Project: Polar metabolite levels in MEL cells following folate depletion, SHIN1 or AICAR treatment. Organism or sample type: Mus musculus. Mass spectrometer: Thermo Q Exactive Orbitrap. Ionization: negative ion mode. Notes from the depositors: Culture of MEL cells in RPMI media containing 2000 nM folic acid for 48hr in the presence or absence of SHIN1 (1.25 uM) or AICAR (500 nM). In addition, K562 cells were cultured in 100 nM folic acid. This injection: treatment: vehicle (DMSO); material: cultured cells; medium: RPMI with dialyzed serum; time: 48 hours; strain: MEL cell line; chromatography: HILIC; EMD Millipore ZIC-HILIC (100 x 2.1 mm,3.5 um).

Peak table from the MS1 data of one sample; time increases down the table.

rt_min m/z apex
10.49 410.563 1.7e5
10.49 406.031 1.5e5
10.49 424.041 8.6e4
10.49 223.045 7.5e4
10.53 347.039 8.0e5
10.53 341.072 6.8e5
10.53 351.037 4.8e5
10.53 172.958 4.7e5
10.53 260.041 4.1e5
10.53 423.022 2.8e5
10.53 90.971 2.7e5
10.53 276.072 2.5e5
10.53 295.030 2.3e5
10.53 228.997 2.0e5
10.53 415.036 1.6e5
10.53 358.041 1.6e5
10.53 247.045 1.5e5
10.53 399.041 1.5e5
10.53 310.988 1.4e5
10.53 258.025 1.2e5
10.53 382.550 1.2e5
10.53 154.947 1.1e5
10.53 394.063 1.0e5
10.53 350.041 1.0e5
10.53 232.924 8.9e4
10.53 866.128 7.4e4
10.53 258.921 7.3e4
10.53 388.966 7.1e4
10.53 213.001 6.0e4
10.57 100.985 4.3e5
10.57 409.053 2.8e5
10.57 332.062 1.9e5
10.57 167.997 1.8e5
10.57 188.020 1.8e5
10.57 245.971 1.7e5
10.57 182.993 1.4e5
10.57 74.994 1.1e5
10.57 224.023 9.9e4
10.57 402.068 9.7e4
10.57 135.971 9.6e4
